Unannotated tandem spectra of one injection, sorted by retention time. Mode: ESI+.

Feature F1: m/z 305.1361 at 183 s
305.137 999
303.156 63
289.185 51
244.074 49
209.127 55
199.103 58
173.132 44
167.148 47
151.034 42
95.042 55

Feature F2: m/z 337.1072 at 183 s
337.105 999
335.227 15
335.184 59
335.147 22
319.169 11
309.171 11
259.170 10
198.067 11
189.122 11
155.072 12

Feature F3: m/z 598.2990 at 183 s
598.301 778
596.323 111
595.351 291
595.314 178
415.232 120
339.151 105
337.106 126
295.157 109
184.071 999
181.047 131

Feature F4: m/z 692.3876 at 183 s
692.385 999
689.911 196
520.299 118
382.230 95
351.214 119
335.186 95
169.084 123
167.069 90
151.070 97
89.056 145

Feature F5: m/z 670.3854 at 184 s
670.380 999
668.379 190
667.912 190
354.194 261
353.186 277
265.142 237
177.108 374
167.066 214
133.082 224
81.028 237

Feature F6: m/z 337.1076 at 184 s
337.105 999
335.182 80
335.141 18
300.103 14
274.148 15
217.158 12
181.084 16
178.992 11
166.085 12
145.084 14

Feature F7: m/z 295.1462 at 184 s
293.194 878
285.071 500
267.055 487
261.153 585
242.161 475
211.091 548
195.100 475
178.998 536
155.103 999
149.093 561

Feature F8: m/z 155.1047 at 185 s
155.105 999
137.091 915
127.108 246
119.082 209
109.097 353
96.083 165
95.081 787
93.063 299
85.024 266
83.040 141

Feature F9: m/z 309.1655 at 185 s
309.167 999
307.184 100
307.148 71
291.188 55
291.161 90
265.181 77
257.186 45
145.099 67
123.079 67
121.099 56

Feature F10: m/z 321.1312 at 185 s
321.129 999
319.188 54
319.154 93
319.118 116
305.176 53
242.121 44
226.126 44
197.012 50
185.081 46
107.081 60

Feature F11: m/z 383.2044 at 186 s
383.202 999
381.222 687
381.192 672
293.131 131
250.097 137
223.138 125
207.100 199
167.065 186
137.091 128
123.037 535

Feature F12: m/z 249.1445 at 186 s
249.146 999
241.051 28
215.160 37
214.067 28
193.048 27
188.167 31
179.112 44
169.099 32
161.090 32
91.049 30

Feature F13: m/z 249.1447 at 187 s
249.144 999
247.129 44
229.086 26
228.085 24
225.107 29
218.061 36
213.026 29
189.040 28
172.044 26
167.070 38

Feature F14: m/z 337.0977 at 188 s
335.184 999
335.149 270
262.193 80
238.908 72
234.119 93
211.117 82
193.142 80
187.079 80
149.053 72
141.089 95

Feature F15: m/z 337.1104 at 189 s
335.182 999
319.182 119
305.080 109
301.102 112
270.018 103
267.048 112
261.109 109
259.095 116
244.139 119
213.088 100

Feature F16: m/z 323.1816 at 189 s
323.183 999
321.197 88
321.162 86
305.173 74
298.078 39
250.154 61
249.140 75
240.098 43
147.117 44
83.044 61

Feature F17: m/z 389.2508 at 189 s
389.252 999
379.225 45
369.199 39
369.142 48
354.263 33
336.106 36
315.233 41
279.101 37
231.116 34
165.125 42

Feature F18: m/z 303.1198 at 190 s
303.120 999
271.173 91
263.087 110
209.152 107
167.107 96
165.126 80
165.092 135
128.031 91
95.047 104
81.063 82

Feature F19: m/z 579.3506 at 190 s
579.347 999
577.329 429
577.279 251
370.169 132
366.142 149
365.141 254
337.103 564
267.153 262
265.144 140
181.046 127

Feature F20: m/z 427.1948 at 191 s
427.195 999
425.247 642
395.241 140
373.200 156
365.142 152
235.133 146
207.107 230
197.076 195
187.116 201
107.081 169

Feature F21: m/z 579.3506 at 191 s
579.346 999
577.332 596
576.255 134
367.217 127
366.138 161
338.103 134
337.104 450
267.157 190
221.134 144
83.044 183

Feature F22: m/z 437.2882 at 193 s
437.285 999
435.235 638
419.247 79
377.227 77
349.155 43
275.140 38
267.156 37
199.076 39
173.114 57
125.090 75

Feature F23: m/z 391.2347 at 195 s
389.191 612
374.226 236
373.220 999
355.214 319
245.143 262
231.119 319
227.129 210
217.143 184
203.132 188
157.081 218

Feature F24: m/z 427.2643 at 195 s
427.267 999
425.247 216
425.211 191
393.238 46
383.135 44
316.198 60
282.140 44
275.090 53
266.110 51
205.120 49

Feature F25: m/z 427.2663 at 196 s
427.269 999
425.250 249
425.198 90
411.276 90
351.213 232
267.156 89
221.152 87
179.104 138
135.077 98
125.059 113

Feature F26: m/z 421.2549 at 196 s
421.257 999
419.239 693
419.209 403
403.173 69
367.205 70
293.216 67
282.146 87
273.083 65
153.048 104
149.097 65

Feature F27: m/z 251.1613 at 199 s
251.162 999
249.150 55
249.061 37
219.057 36
217.089 36
215.128 36
202.087 37
201.091 38
191.100 55
117.062 53

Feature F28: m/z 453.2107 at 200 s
453.210 603
451.264 999
450.256 132
393.228 191
349.200 64
336.181 65
335.184 290
225.104 53
209.080 111
125.090 48

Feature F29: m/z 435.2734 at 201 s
435.272 999
433.253 189
433.228 197
417.242 40
401.218 76
319.214 38
233.077 38
227.129 42
197.116 33
165.087 34

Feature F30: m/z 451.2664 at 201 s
451.267 999
449.249 385
393.223 134
391.204 48
336.193 45
335.182 200
309.168 48
307.155 37
223.090 37
125.094 34

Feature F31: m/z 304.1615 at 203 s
304.158 712
295.152 392
287.115 861
269.108 899
261.102 315
245.114 999
215.027 381
197.011 513
166.053 475
99.075 729

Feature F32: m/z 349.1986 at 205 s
349.198 999
347.182 110
347.146 100
291.153 46
258.101 51
163.073 36
155.109 41
121.060 43
115.056 31
99.071 35

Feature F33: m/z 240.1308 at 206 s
164.076 74
163.073 999
123.041 16
117.087 101
106.033 19
105.029 236
99.076 16

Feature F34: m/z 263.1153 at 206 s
263.116 300
261.110 999
139.071 16

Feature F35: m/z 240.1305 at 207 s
205.122 11
164.077 81
163.074 999
124.043 11
123.040 17
117.088 105
105.029 195
99.076 15

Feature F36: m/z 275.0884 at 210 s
275.088 999
253.138 60
251.126 58
234.099 58
209.156 72
209.028 52
195.123 65
137.130 54
101.050 63
94.074 54

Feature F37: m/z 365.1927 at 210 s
363.215 999
363.170 907
346.192 494
324.103 494
285.063 482
237.082 460
163.073 436
133.101 436
123.039 494
95.078 505

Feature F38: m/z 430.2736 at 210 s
430.276 503
415.231 999
397.217 496
386.278 549
317.169 185
259.152 174
245.136 632
227.129 693
189.115 295
171.101 265

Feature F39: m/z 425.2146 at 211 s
425.214 999
423.236 490
423.199 98
379.028 102
349.204 109
282.151 91
225.102 102
183.102 177
124.051 93
111.076 116

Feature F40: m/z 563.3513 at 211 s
563.358 999
561.342 520
560.303 187
419.241 111
338.114 104
337.107 210
261.105 90
232.130 95
227.131 110
185.134 141

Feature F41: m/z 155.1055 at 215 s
155.103 634
137.114 56
137.091 356
111.075 70
110.101 79
109.098 999
107.086 51
95.051 51
87.076 81
81.021 84

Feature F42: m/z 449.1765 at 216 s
449.178 999
447.274 234
447.233 418
349.203 137
333.209 75
259.164 81
249.108 75
242.142 113
241.141 82
193.118 206

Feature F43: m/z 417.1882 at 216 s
417.187 999
415.245 284
415.205 337
399.234 233
361.234 227
263.086 151
245.139 176
233.072 180
229.142 154
207.096 151

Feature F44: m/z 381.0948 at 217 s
381.094 999
379.210 215
379.126 58
363.227 72
296.105 59
265.135 62
248.134 53
233.078 352
195.117 58
135.116 67

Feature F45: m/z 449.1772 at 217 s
449.178 999
447.275 76
447.233 130
429.249 128
351.212 43
333.096 109
331.170 40
241.142 89
227.126 116
133.062 98

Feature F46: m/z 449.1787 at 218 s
449.179 999
447.271 62
447.235 163
433.258 36
429.248 103
333.091 33
263.126 37
259.157 32
227.126 41
133.060 34

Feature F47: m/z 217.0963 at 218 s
217.098 999
211.065 62
206.116 133
194.089 56
187.079 110
176.091 62
129.064 45
115.051 45

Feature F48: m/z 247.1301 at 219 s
247.127 999
238.013 96
228.257 96
217.122 87
216.115 151
178.090 87
177.086 87
173.155 148
172.118 96
148.062 93

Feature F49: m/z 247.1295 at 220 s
247.130 999
237.131 86
235.130 119
227.096 119
213.186 119
203.105 152
169.060 112
159.031 106
129.087 96
83.075 109

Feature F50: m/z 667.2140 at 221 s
665.444 145
665.415 117
665.349 204
495.261 110
354.104 472
353.220 93
353.099 999
338.112 177
337.104 596
335.179 128

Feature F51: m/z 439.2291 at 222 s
439.231 999
437.251 271
437.219 159
437.145 65
436.272 195
267.188 58
247.151 62
239.161 70
233.092 70
217.124 58

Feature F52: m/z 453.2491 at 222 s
453.245 999
451.263 802
450.258 207
439.231 115
435.268 117
293.139 112
272.132 106
267.134 112
211.130 147
181.124 166

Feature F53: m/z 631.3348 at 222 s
629.344 999
628.340 602
615.323 390
595.327 417
373.211 377
369.215 337
365.137 417
337.109 344
329.183 390
227.127 648

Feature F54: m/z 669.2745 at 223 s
669.272 999
667.340 193
666.351 67
610.250 91
609.248 173
549.230 142
490.218 46
353.096 230
338.105 96
337.105 154

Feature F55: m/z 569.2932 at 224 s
569.294 999
567.350 183
567.308 359
566.375 192
566.301 192
395.205 76
353.115 74
351.181 73
337.106 89
307.197 78

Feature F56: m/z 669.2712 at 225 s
669.274 999
667.327 170
610.246 75
609.254 270
549.229 73
489.208 60
354.103 88
353.103 210
338.104 95
337.104 437

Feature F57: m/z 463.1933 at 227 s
463.194 999
461.307 47
461.245 73
443.245 27
348.117 48
347.107 72
289.164 29
205.117 27
125.093 28
123.031 25

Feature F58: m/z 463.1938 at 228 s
463.196 999
461.288 92
461.250 146
442.323 26
347.106 28
266.107 26
249.142 31
175.111 24
153.088 37
133.098 25

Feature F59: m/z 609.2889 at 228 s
609.287 999
607.335 327
606.331 150
549.226 108
435.211 86
423.204 95
421.180 68
351.220 68
337.102 213
183.096 118

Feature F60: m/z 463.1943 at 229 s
463.197 999
461.260 199
461.219 48
460.336 78
385.178 52
349.195 52
307.149 42
293.149 45
247.049 47
192.046 44

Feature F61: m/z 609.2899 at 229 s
609.285 999
607.399 104
607.337 343
606.414 93
606.362 90
549.231 113
423.190 104
421.184 98
373.162 93
337.105 154

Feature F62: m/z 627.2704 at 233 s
627.270 999
625.358 127
625.316 172
624.033 335
457.181 80
453.177 71
439.165 134
337.110 77
227.125 88
213.114 71

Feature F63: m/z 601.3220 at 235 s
599.335 339
598.328 999
583.313 835
415.236 216
414.217 229
413.218 752
397.221 328
365.136 188
227.127 654
189.110 252

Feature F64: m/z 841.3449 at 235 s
841.347 999
839.454 31
837.425 26
782.328 95
781.323 210
721.308 74
601.272 30
337.103 27
279.178 35
221.130 24

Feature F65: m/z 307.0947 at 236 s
307.097 999
305.155 68
263.077 201
245.070 278
230.136 68
227.052 198
184.976 66
171.032 82
125.092 148
87.041 66

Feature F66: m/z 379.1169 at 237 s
379.118 999
377.227 166
377.198 142
359.196 84
347.133 96
310.150 104
237.096 91
209.150 104
154.973 82
81.070 79

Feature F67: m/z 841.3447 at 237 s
841.348 999
839.490 39
839.385 46
837.432 27
782.332 65
781.327 203
721.303 37
661.291 38
601.266 23
279.168 28

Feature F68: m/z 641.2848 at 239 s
641.286 999
639.333 178
472.201 64
471.194 97
454.179 77
453.180 198
301.101 44
263.081 42
227.127 80
227.058 43

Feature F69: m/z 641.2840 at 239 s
641.283 999
639.334 187
639.295 154
638.357 94
623.291 60
471.188 149
454.185 89
453.184 205
245.069 67
227.127 152

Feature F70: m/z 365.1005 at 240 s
365.100 999
363.211 66
363.186 76
347.216 32
262.141 30
243.101 47
211.094 34
203.133 28
195.094 36
162.975 40

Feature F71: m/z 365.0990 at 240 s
365.101 999
363.245 49
363.210 83
363.187 52
255.062 48
209.079 60
199.001 29
180.988 185
126.133 25
95.085 29

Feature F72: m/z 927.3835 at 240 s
927.380 999
923.498 32
869.371 30
868.361 100
867.361 139
807.335 44
747.326 44
687.287 48
567.257 30
365.209 33

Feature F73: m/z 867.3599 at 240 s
867.359 999
865.436 103
863.435 73
807.342 198
717.794 68
652.338 69
551.283 67
415.188 60
227.134 60
207.099 71

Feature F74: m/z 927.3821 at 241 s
927.383 999
869.369 24
868.363 65
867.360 177
807.328 27
567.267 18
509.243 15
437.223 17
305.188 24
181.099 16

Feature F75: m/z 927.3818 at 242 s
927.381 999
923.461 25
869.357 38
868.372 66
867.359 204
807.339 65
747.324 22
627.276 24
567.262 22
437.195 22

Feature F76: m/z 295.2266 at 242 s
295.229 999
279.234 334
278.222 253
277.219 719
261.218 180
232.216 147
177.163 156
165.128 156
135.115 187
125.092 220

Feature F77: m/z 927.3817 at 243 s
927.380 999
925.531 25
869.366 29
868.356 70
867.367 176
808.339 37
807.337 52
748.320 22
627.282 26
305.191 31

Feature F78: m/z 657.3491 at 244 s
657.353 259
655.360 209
640.338 246
639.343 298
470.250 343
469.243 999
451.233 219
415.232 272
397.222 422
227.127 521

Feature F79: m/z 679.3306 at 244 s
679.332 984
677.448 112
677.390 144
677.364 155
676.369 110
381.138 101
366.138 305
365.137 999
337.107 198
335.225 186

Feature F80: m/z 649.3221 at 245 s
649.319 744
647.333 118
338.110 162
337.232 79
337.104 999
336.222 149
335.220 766
335.178 46
249.107 53
127.074 44

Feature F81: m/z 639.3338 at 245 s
639.335 999
637.414 84
637.366 145
637.317 140
636.417 49
636.345 80
437.206 63
335.213 54
331.184 47
250.148 54

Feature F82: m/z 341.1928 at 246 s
341.194 999
339.249 152
339.111 107
325.204 66
323.263 66
269.135 82
163.075 461
147.115 68
146.101 70
105.030 64

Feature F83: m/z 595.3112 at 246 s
595.309 999
593.331 528
592.380 83
592.317 210
337.107 109
329.180 91
279.154 76
269.117 80
209.153 80
165.091 91

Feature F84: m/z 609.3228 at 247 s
609.326 999
607.337 656
606.361 210
606.301 153
513.274 114
427.361 224
426.320 117
249.111 130
209.072 110
143.105 142

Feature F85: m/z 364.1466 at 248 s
364.143 716
359.143 697
353.708 924
344.221 811
341.126 735
303.230 716
279.133 660
210.160 603
163.065 999
131.084 735

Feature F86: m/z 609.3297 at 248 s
609.331 599
607.316 999
606.351 98
427.354 121
426.328 247
369.226 134
366.140 111
357.017 107
341.130 115
143.104 113

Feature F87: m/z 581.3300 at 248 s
581.330 999
579.348 559
578.324 161
567.313 186
409.212 123
395.249 180
337.100 177
311.124 216
277.183 134
275.128 142

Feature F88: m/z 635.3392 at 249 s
635.339 810
633.361 375
555.238 170
387.052 205
337.105 351
322.120 182
321.109 724
318.301 999
265.014 268
149.056 239

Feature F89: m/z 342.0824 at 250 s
342.081 128
285.025 129
284.029 154
283.025 819
265.015 138
238.998 171
163.071 131
149.057 999
106.033 100
105.029 758

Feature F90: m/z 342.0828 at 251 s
342.083 176
284.031 135
283.027 873
281.033 82
265.016 172
238.999 145
163.073 93
150.060 109
149.057 999
105.029 786

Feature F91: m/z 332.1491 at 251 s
285.061 10
267.051 22
215.022 22
197.010 22
179.001 11
150.061 91
149.057 999
105.029 62

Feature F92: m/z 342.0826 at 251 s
342.084 134
340.113 92
284.029 113
283.028 758
265.011 79
239.001 126
212.981 102
163.071 136
149.057 999
105.029 730

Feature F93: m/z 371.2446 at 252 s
371.242 999
369.380 197
334.833 50
324.328 335
263.077 50
189.113 154
171.101 183
149.058 199
127.108 125
125.093 248

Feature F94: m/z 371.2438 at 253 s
371.242 999
369.387 533
325.330 102
324.325 419
319.106 150
189.109 142
149.058 228
135.078 116
125.091 140
81.066 79

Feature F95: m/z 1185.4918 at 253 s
1185.493 999
1183.541 16
1127.473 22
1126.471 26
1125.480 90
1065.453 38
1005.424 24
885.508 15
885.370 17
765.342 15

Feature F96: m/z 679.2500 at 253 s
677.434 84
677.380 62
676.415 41
366.142 164
365.228 118
365.136 999
363.224 48
363.123 92
338.103 185
337.105 698

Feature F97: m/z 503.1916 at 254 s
501.320 96
501.281 54
337.130 52
293.102 99
207.136 24
194.084 34
193.084 129
150.060 120
149.057 999
105.028 49

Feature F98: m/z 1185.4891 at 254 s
1185.490 999
1126.466 43
1125.478 66
1065.434 29
1006.432 20
1005.434 19
917.745 15
503.276 14
353.211 15
289.167 18

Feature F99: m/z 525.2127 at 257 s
525.212 999
523.323 158
523.288 59
522.312 85
409.127 103
305.107 89
279.225 62
261.105 64
199.149 68
157.079 64

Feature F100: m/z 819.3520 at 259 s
819.353 999
817.456 135
816.459 76
815.462 62
759.334 62
755.388 62
505.290 88
503.297 65
193.119 68
181.085 67

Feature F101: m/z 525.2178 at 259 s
523.293 999
507.372 629
443.233 362
305.098 582
295.230 606
157.084 370
155.106 519
135.112 385
125.088 378
89.055 385

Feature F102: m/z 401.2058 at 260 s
401.205 999
399.308 107
399.272 35
385.251 35
384.375 40
381.235 35
345.139 61
300.836 34
275.138 35
201.111 34

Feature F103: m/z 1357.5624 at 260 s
1357.565 999
1299.531 26
1298.553 45
1297.551 58
1297.474 18
1238.546 18
1237.517 36
1177.521 20
1014.184 17
883.151 16

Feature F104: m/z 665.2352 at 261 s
663.380 70
662.383 29
393.266 27
353.127 26
352.126 241
351.120 999
339.105 37
338.108 158
337.104 748
221.152 24

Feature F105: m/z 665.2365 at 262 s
663.440 40
663.402 41
663.360 42
662.375 50
353.128 39
352.122 217
351.120 999
338.109 177
337.105 736
311.187 29

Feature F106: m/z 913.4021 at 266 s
913.403 999
911.536 101
911.484 116
910.486 144
909.515 177
909.486 205
597.286 89
415.206 99
355.193 167
120.076 89

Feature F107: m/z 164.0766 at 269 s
164.075 261
106.032 117
105.030 999

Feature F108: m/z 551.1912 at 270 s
549.343 46
548.368 19
385.125 33
341.102 67
194.087 33
193.083 315
150.061 81
149.057 999
105.029 32
89.056 10

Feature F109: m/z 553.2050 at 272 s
553.205 999
551.651 50
551.568 35
551.318 101
550.333 14
431.168 23
333.096 53
293.213 20
149.058 19
89.055 20

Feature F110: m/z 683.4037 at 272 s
683.401 999
681.747 176
681.466 61
681.396 146
680.469 106
366.140 307
365.137 316
338.108 237
337.106 182
89.054 77

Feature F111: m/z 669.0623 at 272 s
669.059 999
667.405 230
667.065 189
666.711 61
665.438 36
221.135 31
177.111 94
166.088 32
133.084 95
89.056 29

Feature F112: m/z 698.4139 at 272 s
698.410 999
696.759 165
696.417 202
695.420 58
680.377 50
399.184 56
335.171 71
311.211 56
165.086 47
89.054 55

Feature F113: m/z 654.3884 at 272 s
654.384 999
652.729 120
652.385 171
652.037 104
495.255 39
365.136 57
353.184 59
337.103 116
133.082 79
89.055 60

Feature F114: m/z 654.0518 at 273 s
654.050 999
652.389 227
652.054 61
365.133 55
291.234 53
210.118 41
177.110 71
144.074 50
133.083 88
89.055 57

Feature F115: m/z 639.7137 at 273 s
639.708 999
638.041 151
637.712 145
637.370 210
365.136 58
254.140 52
177.111 83
163.073 77
133.083 185
89.054 109

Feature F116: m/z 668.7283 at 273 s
668.726 999
667.069 201
666.719 137
385.168 92
365.139 87
362.131 80
247.204 64
177.109 71
144.074 61
133.085 62

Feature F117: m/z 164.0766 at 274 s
164.077 331
106.033 102
105.029 999

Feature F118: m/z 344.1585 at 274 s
164.077 105
163.073 999
105.029 123

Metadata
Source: Homo sapiens
Mass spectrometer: maXis
Study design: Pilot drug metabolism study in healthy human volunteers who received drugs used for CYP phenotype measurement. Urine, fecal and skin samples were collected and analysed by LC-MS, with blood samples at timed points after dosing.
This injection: clinical group: healthy; material: skin
Study: DrugMetabolism
